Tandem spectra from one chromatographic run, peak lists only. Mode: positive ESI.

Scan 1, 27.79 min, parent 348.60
69.068  646, 91.055  110, 95.083  125, 105.068  112, 107.083  126, 109.100  117, 119.082  157, 121.099  113, 133.099  153, 145.099  123, 147.115  99, 157.101  105, 158.975  999, 160.971  593, 171.115  133, 310.344  139, 332.331  119, 342.076  512, 342.081  389, 343.084  112, 344.065  209, 344.073  381

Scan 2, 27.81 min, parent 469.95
109.098  427, 236.148  839, 435.298  358, 435.325  999, 436.333  377, 437.237  537, 439.279  349, 439.309  520, 451.283  362, 451.313  383, 453.313  573, 453.340  679, 454.339  589, 454.351  463, 455.318  348, 457.237  408, 457.285  375, 461.263  337, 465.257  353, 465.297  388, 467.279  350

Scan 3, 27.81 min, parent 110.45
51.022  74, 55.053  60, 55.933  201, 57.934  999, 58.064  341, 59.072  103, 59.928  300, 62.928  267, 64.926  67, 65.038  62, 67.052  46, 67.934  47, 71.928  434, 72.936  380, 77.037  124, 79.054  61, 81.937  85, 83.936  45, 89.938  102, 91.052  115, 98.960  77, 105.068  50

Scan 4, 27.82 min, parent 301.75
81.070  490, 93.069  699, 105.066  742, 107.082  499, 107.085  999, 109.100  521, 119.085  795, 121.097  729, 131.084  587, 133.096  562, 133.101  637, 145.095  524, 145.099  786, 145.102  532, 147.111  482, 157.097  735, 169.100  650, 171.113  485, 183.115  506, 197.130  745, 299.200  667, 299.205  632

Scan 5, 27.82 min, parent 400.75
107.083  616, 109.097  459, 109.102  534, 119.081  471, 119.085  419, 121.099  620, 133.099  708, 135.077  634, 159.116  552, 161.094  413, 173.131  407, 283.260  999, 283.269  584, 371.253  827, 371.266  474, 372.251  418, 372.260  667, 389.259  630, 389.265  703, 394.147  459, 394.152  626, 394.158  554

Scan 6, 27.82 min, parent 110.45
51.022  60, 55.053  59, 55.934  227, 57.934  999, 58.064  259, 59.073  96, 59.930  368, 62.928  258, 64.926  68, 65.037  58, 67.051  49, 71.928  478, 72.936  427, 77.037  165, 79.052  71, 79.055  62, 80.048  48, 81.937  80, 89.938  88, 91.054  117, 98.960  67, 103.953  50

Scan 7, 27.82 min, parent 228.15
55.053  581, 79.054  449, 81.070  458, 91.054  730, 93.069  490, 95.084  425, 105.069  999, 107.085  567, 117.067  429, 119.084  891, 129.068  574, 131.084  701, 133.097  515, 141.067  407, 142.074  508, 143.083  702, 145.099  572, 145.102  512, 157.099  484, 157.102  480, 176.141  696, 179.084  422

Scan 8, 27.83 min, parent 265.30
81.068  362, 95.084  399, 105.069  553, 107.083  410, 107.086  378, 119.084  490, 121.097  391, 129.068  401, 131.082  424, 131.085  427, 133.099  394, 143.085  476, 145.095  418, 145.099  463, 157.099  523, 159.116  422, 171.115  419, 182.161  706, 182.167  466, 258.131  999, 258.143  394, 260.129  377

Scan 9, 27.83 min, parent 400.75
95.084  625, 107.080  771, 109.099  741, 119.084  655, 121.099  579, 133.101  544, 135.077  607, 145.101  640, 147.113  626, 258.138  657, 258.143  661, 283.258  679, 283.262  752, 283.267  639, 371.253  999, 371.258  957, 372.257  545, 389.262  886, 389.271  648, 394.152  882, 394.164  992, 395.159  570

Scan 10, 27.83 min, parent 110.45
51.023  57, 55.052  49, 55.933  206, 57.934  999, 58.064  257, 59.071  108, 59.930  327, 62.928  285, 64.926  62, 65.038  73, 67.934  56, 71.928  479, 72.936  371, 77.037  143, 79.052  78, 80.048  47, 81.937  82, 89.938  89, 91.052  107, 98.960  87, 98.963  62, 105.068  45

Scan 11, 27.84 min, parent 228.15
55.052  508, 55.054  519, 81.070  515, 91.052  886, 93.070  604, 95.084  613, 105.066  992, 105.071  962, 107.083  553, 117.067  498, 119.084  999, 129.066  568, 129.070  559, 131.082  721, 131.085  716, 133.099  712, 133.102  507, 142.074  579, 143.085  606, 145.099  730, 155.082  543, 157.101  560

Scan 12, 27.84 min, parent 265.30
55.053  602, 91.055  576, 105.066  849, 107.082  894, 107.085  808, 119.082  986, 121.102  569, 129.068  762, 131.082  651, 131.085  632, 133.098  590, 143.082  767, 145.101  770, 147.117  547, 157.099  999, 159.115  632, 171.115  618, 182.159  650, 182.163  710, 183.113  625, 258.132  853, 258.136  537

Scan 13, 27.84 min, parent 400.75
95.081  465, 107.088  427, 109.099  473, 119.084  575, 121.101  527, 123.075  488, 133.099  463, 135.078  632, 145.097  575, 147.113  430, 159.113  433, 258.134  518, 258.138  635, 283.260  579, 371.253  777, 371.258  776, 389.262  619, 389.271  623, 389.276  500, 394.144  456, 394.155  999, 394.161  951

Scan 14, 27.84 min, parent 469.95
71.084  278, 121.099  320, 217.158  289, 236.148  290, 435.252  235, 435.319  973, 435.328  999, 436.324  419, 436.330  408, 436.336  277, 443.246  239, 451.277  235, 453.292  250, 453.307  300, 453.319  393, 453.325  653, 453.334  706, 453.352  258, 454.336  273, 454.348  288, 457.288  253, 467.270  235

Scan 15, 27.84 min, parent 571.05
511.300  111, 511.338  999, 512.335  430, 513.276  131, 513.340  140, 515.263  158, 523.264  114, 524.266  116, 525.260  127, 525.308  106, 527.263  344, 527.279  245, 528.273  142, 529.270  187, 531.265  118, 537.297  133, 541.255  135, 543.259  107, 545.310  110, 548.386  695, 549.392  342, 561.326  146

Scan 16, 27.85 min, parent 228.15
55.053  535, 79.052  521, 81.069  482, 91.052  641, 93.067  541, 95.084  451, 105.066  917, 105.069  956, 107.083  728, 119.082  999, 119.085  982, 129.066  667, 131.082  626, 133.099  674, 141.069  445, 143.083  586, 145.099  631, 155.084  443, 157.097  497, 157.101  455, 169.101  524, 171.113  503

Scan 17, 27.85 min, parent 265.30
81.070  574, 93.069  525, 105.066  834, 105.069  696, 107.083  663, 109.099  632, 119.084  999, 121.098  532, 131.084  689, 131.087  542, 133.098  559, 143.082  785, 143.085  676, 145.099  840, 155.084  579, 157.099  775, 159.113  736, 169.099  560, 171.113  604, 182.161  499, 256.301  481, 258.132  509

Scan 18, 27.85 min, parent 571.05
511.259  68, 511.341  612, 512.278  76, 512.339  270, 512.358  145, 513.257  80, 513.330  84, 513.346  90, 524.257  74, 525.273  94, 527.267  235, 527.331  83, 528.260  94, 529.267  158, 531.249  70, 531.301  75, 537.291  94, 541.252  78, 548.392  999, 549.392  320, 550.393  79

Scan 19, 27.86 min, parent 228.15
55.052  442, 81.067  522, 91.052  741, 93.067  547, 95.084  434, 105.068  999, 107.083  640, 119.084  988, 128.060  441, 129.066  489, 131.084  813, 133.099  542, 141.067  552, 143.084  603, 145.099  714, 155.082  425, 155.085  506, 157.097  593, 159.115  547, 165.067  450, 169.099  438, 171.115  582

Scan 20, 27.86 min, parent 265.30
57.069  642, 81.067  639, 95.084  619, 105.068  778, 107.085  758, 109.099  651, 119.084  971, 119.087  832, 121.098  623, 131.084  965, 133.098  729, 133.101  796, 143.084  718, 145.097  961, 157.097  999, 159.111  776, 159.115  878, 171.115  859, 183.115  606, 187.109  615, 199.074  618, 257.149  663

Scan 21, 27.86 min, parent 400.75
107.083  554, 109.099  712, 119.081  436, 121.098  644, 123.078  510, 133.096  506, 133.099  511, 135.078  514, 145.101  455, 147.115  518, 157.097  460, 159.115  555, 258.132  651, 258.136  627, 258.141  628, 371.248  816, 371.258  714, 372.257  586, 389.260  728, 389.268  615, 394.153  999, 394.161  875

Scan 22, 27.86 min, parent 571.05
511.335  298, 512.335  168, 513.334  58, 515.269  54, 517.270  49, 523.290  47, 524.257  48, 525.263  68, 525.286  54, 527.260  132, 527.299  77, 528.224  49, 528.283  55, 529.251  77, 531.288  50, 537.304  48, 539.288  68, 548.386  999, 549.363  49, 549.392  328, 550.397  78, 561.316  51

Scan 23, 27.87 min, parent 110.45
51.021  54, 55.053  53, 55.933  205, 57.934  999, 58.064  300, 59.072  144, 59.930  322, 62.928  262, 64.925  64, 65.037  63, 67.933  43, 67.935  50, 71.928  407, 72.936  391, 77.037  111, 79.052  59, 81.937  88, 83.936  44, 89.938  104, 91.051  80, 91.055  82, 98.960  104

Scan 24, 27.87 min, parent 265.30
81.067  721, 105.066  832, 105.069  919, 107.083  787, 119.082  999, 119.087  677, 121.099  569, 131.081  670, 131.084  616, 133.099  621, 143.084  821, 145.097  912, 155.084  609, 157.095  721, 157.101  799, 159.111  633, 159.115  787, 169.097  586, 171.115  743, 227.109  599, 257.149  714, 257.154  802

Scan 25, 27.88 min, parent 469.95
109.098  321, 121.099  286, 236.142  325, 236.148  456, 435.322  836, 435.328  999, 436.324  458, 436.330  327, 437.263  282, 437.301  299, 439.282  292, 445.258  287, 451.265  346, 453.286  303, 453.313  403, 453.325  481, 453.331  552, 453.340  442, 454.333  287, 454.339  286, 460.353  426, 460.365  278

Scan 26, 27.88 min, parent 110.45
51.023  47, 55.053  50, 55.933  207, 57.934  999, 58.064  256, 59.072  92, 59.929  303, 62.928  284, 64.927  74, 65.037  54, 67.053  46, 67.933  54, 71.928  431, 72.937  396, 77.036  105, 79.052  62, 81.935  79, 83.936  46, 89.940  99, 91.052  101, 98.960  85, 105.068  44

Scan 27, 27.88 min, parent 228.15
55.052  467, 67.053  465, 79.051  479, 81.069  551, 91.052  557, 93.067  582, 105.069  999, 107.082  550, 107.085  463, 119.084  933, 121.098  398, 128.059  432, 129.065  491, 129.070  565, 131.082  591, 131.086  521, 133.098  580, 143.084  547, 145.101  589, 155.084  460, 157.099  501, 171.113  425

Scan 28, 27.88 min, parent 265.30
93.069  540, 105.066  750, 107.083  574, 119.082  959, 121.096  594, 129.068  513, 131.081  505, 131.084  564, 133.099  537, 143.084  619, 143.087  755, 145.099  729, 155.084  480, 157.097  819, 159.113  724, 169.099  531, 171.113  556, 171.117  711, 197.128  483, 227.102  495, 227.109  503, 257.151  999

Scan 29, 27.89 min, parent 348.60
55.053  494, 69.068  848, 105.066  519, 107.083  576, 109.098  677, 119.084  673, 121.096  487, 121.099  756, 121.102  573, 133.101  566, 135.078  500, 135.081  493, 135.114  493, 145.099  763, 157.101  492, 158.973  999, 158.979  517, 159.113  635, 160.969  533, 160.973  501, 171.113  515, 173.132  508

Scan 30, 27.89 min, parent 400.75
95.084  807, 105.065  663, 107.083  995, 109.101  816, 119.082  923, 121.098  577, 121.102  661, 133.098  798, 133.101  625, 135.078  567, 135.081  811, 145.104  669, 147.113  584, 147.117  702, 159.115  767, 258.132  641, 258.138  831, 371.256  750, 389.263  701, 389.274  576, 394.150  999, 394.164  582

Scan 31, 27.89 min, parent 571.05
511.275  65, 511.335  208, 512.342  111, 513.267  53, 513.283  53, 515.247  67, 515.298  53, 517.250  50, 523.293  57, 525.244  57, 525.283  48, 525.315  55, 527.257  86, 527.270  91, 527.305  50, 528.260  54, 529.261  60, 529.300  65, 548.389  999, 549.393  357, 550.400  66, 557.259  52

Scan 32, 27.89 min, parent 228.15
55.052  464, 55.054  480, 81.070  529, 91.052  678, 91.055  432, 93.067  533, 95.083  495, 105.068  981, 107.083  613, 117.067  468, 119.084  999, 128.059  420, 129.065  493, 129.070  645, 131.081  674, 131.084  585, 133.098  460, 133.101  543, 143.084  562, 145.097  567, 155.084  436, 157.099  653

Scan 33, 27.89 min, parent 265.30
81.069  513, 105.068  999, 107.083  579, 119.084  774, 121.098  464, 129.066  511, 131.081  524, 131.084  593, 133.098  662, 143.084  668, 145.099  645, 145.102  638, 157.097  830, 157.101  552, 159.115  563, 169.101  548, 171.115  594, 227.098  538, 227.102  533, 227.107  532, 257.149  805, 257.156  627

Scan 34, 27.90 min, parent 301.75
91.054  723, 95.084  579, 105.066  605, 105.069  726, 107.082  667, 107.085  624, 109.099  617, 119.084  999, 121.098  580, 131.084  689, 133.098  581, 133.101  687, 145.099  594, 147.113  602, 157.099  739, 159.115  589, 171.113  557, 171.117  645, 171.120  545, 183.112  546, 197.132  575, 299.196  826

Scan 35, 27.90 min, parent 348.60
69.069  877, 81.069  620, 95.083  596, 95.085  618, 105.065  600, 105.068  978, 107.085  679, 109.099  706, 119.081  651, 119.085  642, 121.098  715, 121.102  644, 123.077  595, 133.098  801, 133.101  774, 145.099  999, 147.115  548, 158.973  636, 159.115  609, 161.129  741, 183.117  591, 185.133  653

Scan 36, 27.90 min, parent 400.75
105.068  653, 107.080  629, 107.085  836, 109.099  932, 119.082  873, 121.101  821, 133.094  689, 133.099  999, 145.097  645, 147.115  691, 157.101  662, 159.115  918, 171.115  674, 173.126  746, 199.144  651, 309.282  646, 371.253  690, 381.244  665, 389.265  679, 394.158  731, 394.164  674, 395.260  698

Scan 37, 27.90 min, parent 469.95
236.146  999, 236.155  529, 435.307  342, 435.313  443, 435.325  371, 437.254  360, 439.244  337, 441.250  408, 443.273  354, 445.252  331, 447.242  343, 451.289  411, 453.260  347, 453.322  665, 453.331  581, 454.339  351, 454.348  343, 460.356  481, 460.362  385, 460.368  374, 465.264  342, 467.264  351

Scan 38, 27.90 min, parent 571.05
511.313  120, 511.335  143, 512.339  82, 513.334  62, 515.238  88, 515.279  59, 517.234  62, 517.263  59, 523.303  64, 525.270  62, 527.260  88, 527.289  83, 529.258  77, 529.274  94, 531.314  65, 539.255  61, 539.294  71, 547.335  66, 548.393  999, 549.383  269, 549.396  399, 550.393  63

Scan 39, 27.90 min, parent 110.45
51.021  46, 51.023  46, 55.053  43, 55.934  189, 57.934  999, 58.064  306, 59.072  120, 59.930  318, 62.928  285, 64.925  52, 64.927  57, 65.038  53, 67.935  44, 71.928  419, 72.936  370, 77.037  145, 79.052  73, 81.937  91, 89.937  65, 89.940  69, 91.052  87, 98.960  84

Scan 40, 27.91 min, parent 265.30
81.067  545, 105.066  694, 105.071  594, 107.085  697, 119.079  529, 119.084  761, 121.098  579, 129.068  530, 131.082  575, 131.086  656, 133.101  613, 143.085  999, 145.099  829, 157.099  630, 159.111  542, 159.115  664, 171.113  545, 195.113  544, 227.102  685, 227.107  823, 257.149  986, 257.156  787

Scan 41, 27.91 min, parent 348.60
55.053  595, 69.068  694, 81.067  591, 95.084  477, 105.068  959, 107.082  739, 107.086  673, 109.101  645, 119.085  999, 121.098  963, 121.101  597, 133.099  657, 143.083  523, 145.099  797, 147.115  552, 157.099  797, 159.115  589, 171.115  702, 173.130  497, 197.130  515, 211.149  566, 339.228  485

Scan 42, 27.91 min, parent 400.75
95.081  478, 95.084  702, 105.069  464, 107.083  741, 109.096  537, 109.101  716, 119.084  497, 121.098  714, 123.117  470, 133.099  715, 133.102  566, 145.099  494, 147.113  539, 171.115  522, 173.133  535, 197.130  571, 387.235  517, 389.246  519, 389.271  999, 394.150  485, 394.158  619, 394.167  579

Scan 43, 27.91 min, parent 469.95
81.067  315, 107.083  334, 109.098  321, 121.099  324, 123.116  317, 236.146  999, 236.155  340, 435.298  426, 435.322  365, 437.248  350, 437.266  310, 437.295  433, 439.279  391, 443.204  308, 445.234  300, 453.259  435, 453.289  298, 453.307  297, 453.328  309, 453.334  366, 467.292  302, 467.307  337

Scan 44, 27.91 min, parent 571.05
511.338  198, 511.344  165, 511.351  99, 518.260  98, 521.236  134, 523.293  109, 525.270  101, 525.276  131, 527.257  121, 527.305  125, 530.275  100, 537.226  121, 539.262  102, 541.259  140, 543.259  106, 548.386  999, 548.392  955, 549.389  299, 549.396  397, 549.406  253, 553.282  116, 561.339  130

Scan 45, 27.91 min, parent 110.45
51.022  56, 55.054  54, 55.933  169, 57.934  999, 58.064  279, 59.072  88, 59.928  351, 62.928  259, 64.927  60, 65.037  61, 67.053  55, 67.934  43, 71.928  446, 72.936  426, 77.037  135, 79.054  69, 81.935  61, 89.937  73, 89.940  74, 91.052  109, 98.958  77, 98.961  51

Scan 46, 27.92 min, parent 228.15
55.052  419, 67.053  414, 77.037  464, 81.069  498, 91.054  559, 93.069  482, 95.084  437, 105.068  999, 107.082  598, 107.085  476, 119.084  781, 121.064  430, 128.060  414, 129.068  559, 131.084  630, 133.099  556, 143.083  552, 145.099  605, 155.084  421, 157.099  448, 159.113  444, 169.101  406

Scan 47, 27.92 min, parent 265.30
95.083  640, 105.068  789, 105.071  550, 107.082  555, 119.082  999, 121.101  503, 131.082  787, 131.086  640, 133.098  586, 142.076  493, 143.083  804, 145.097  629, 145.101  751, 157.097  684, 157.102  534, 159.111  696, 159.115  669, 169.099  572, 171.113  552, 195.113  567, 227.104  846, 257.154  945

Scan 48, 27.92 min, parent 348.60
69.069  653, 105.069  762, 107.083  999, 109.098  812, 109.101  662, 119.082  848, 121.099  889, 133.101  929, 135.081  950, 145.097  607, 145.101  752, 147.112  603, 157.095  724, 157.101  602, 159.115  924, 171.113  674, 171.117  602, 173.095  582, 173.131  737, 183.113  655, 247.145  631, 335.211  615

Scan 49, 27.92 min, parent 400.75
95.084  762, 105.066  604, 107.082  576, 109.099  604, 119.082  587, 119.085  578, 121.099  759, 123.116  623, 131.084  583, 133.098  751, 133.102  646, 135.076  583, 145.097  566, 157.099  566, 159.115  885, 159.120  502, 375.224  569, 377.201  492, 379.226  550, 381.241  489, 394.153  915, 394.158  999

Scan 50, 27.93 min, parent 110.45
51.022  80, 55.052  59, 55.933  206, 57.934  999, 58.064  334, 59.071  118, 59.929  342, 61.926  49, 62.928  316, 64.925  65, 65.037  62, 67.933  48, 71.927  426, 72.936  373, 77.037  154, 79.052  63, 80.049  50, 81.935  95, 83.935  58, 89.938  95, 91.054  112, 98.960  92

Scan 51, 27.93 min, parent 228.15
55.053  576, 77.037  453, 81.070  472, 91.052  764, 93.069  519, 95.083  519, 105.068  999, 107.083  427, 109.099  469, 117.067  402, 119.082  997, 121.064  687, 129.068  544, 131.082  599, 131.086  543, 133.099  569, 143.082  494, 143.085  555, 145.099  691, 157.097  406, 159.115  503, 171.115  504

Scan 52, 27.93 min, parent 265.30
81.067  580, 95.085  548, 105.065  771, 105.068  999, 107.085  686, 119.082  700, 119.085  688, 121.099  563, 129.068  612, 131.082  737, 133.099  756, 143.082  775, 143.085  675, 145.096  711, 145.099  755, 157.099  682, 159.113  634, 159.117  745, 171.115  760, 227.105  666, 257.151  761, 257.158  555

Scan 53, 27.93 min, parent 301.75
81.069  559, 95.085  538, 105.066  791, 109.101  580, 119.085  999, 121.098  561, 121.101  605, 131.079  579, 131.086  589, 133.099  661, 145.099  768, 145.102  868, 157.099  552, 159.117  613, 169.099  662, 185.093  665, 211.096  583, 211.102  827, 294.178  615, 294.185  654, 299.193  759, 299.201  989

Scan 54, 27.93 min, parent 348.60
81.069  554, 95.081  581, 95.084  735, 105.066  638, 105.071  666, 107.080  573, 107.085  586, 109.098  517, 119.084  999, 121.099  828, 133.099  718, 145.096  612, 145.101  695, 157.099  505, 159.111  567, 159.115  593, 171.113  500, 173.126  567, 199.144  568, 209.128  505, 335.230  540, 337.214  551

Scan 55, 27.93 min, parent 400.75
69.069  496, 81.066  437, 95.081  458, 107.083  579, 109.099  596, 119.084  525, 121.098  709, 133.101  495, 145.099  509, 145.102  510, 147.115  463, 159.117  560, 161.128  574, 185.131  470, 225.124  443, 270.139  539, 379.218  435, 381.247  428, 394.150  922, 394.158  999, 394.172  496, 397.272  426

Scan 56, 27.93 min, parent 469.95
183.114  304, 236.146  999, 236.151  966, 435.325  316, 439.241  401, 439.279  306, 441.268  346, 444.272  305, 445.237  331, 447.242  318, 449.257  352, 449.278  400, 451.182  316, 451.274  328, 451.283  341, 453.245  350, 453.260  310, 454.342  529, 454.354  333, 459.236  322, 463.219  339, 467.271  367

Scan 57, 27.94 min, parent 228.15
55.053  593, 77.037  447, 79.052  495, 91.052  799, 93.067  488, 105.068  999, 105.071  748, 107.082  488, 107.085  453, 117.067  492, 119.084  814, 121.061  523, 121.064  524, 128.059  463, 129.066  465, 131.082  749, 133.099  452, 142.073  450, 143.084  706, 145.099  640, 151.035  497, 157.097  473

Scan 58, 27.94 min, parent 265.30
81.070  666, 105.068  804, 107.082  620, 107.085  737, 119.082  888, 129.066  634, 131.082  943, 143.080  675, 143.084  942, 145.097  900, 145.101  730, 155.082  758, 157.097  919, 157.102  946, 159.115  757, 169.095  661, 171.115  699, 185.131  683, 185.135  999, 257.147  810, 257.151  623, 257.156  812

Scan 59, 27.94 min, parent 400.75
95.084  414, 107.083  517, 109.099  386, 119.082  423, 119.085  471, 121.098  398, 121.101  441, 133.101  369, 157.097  378, 159.115  409, 171.113  383, 173.130  362, 197.128  386, 270.137  460, 271.148  390, 379.254  363, 381.236  370, 393.234  384, 393.273  366, 394.145  384, 394.156  999, 394.164  731

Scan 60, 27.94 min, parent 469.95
107.082  333, 121.099  291, 236.146  999, 433.236  303, 433.271  356, 435.290  296, 437.234  300, 437.257  317, 437.301  341, 439.250  295, 439.279  434, 447.254  286, 451.194  300, 451.274  290, 453.260  288, 453.289  345, 454.345  301, 454.354  344, 455.273  292, 457.250  360, 461.266  299, 467.268  336

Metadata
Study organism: Water
Study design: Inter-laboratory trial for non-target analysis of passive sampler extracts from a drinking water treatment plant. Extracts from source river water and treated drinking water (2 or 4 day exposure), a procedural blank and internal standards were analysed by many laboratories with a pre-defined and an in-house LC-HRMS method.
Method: in-house method, reversed-phase LC-HRMS
Material: river water passive sampler extract
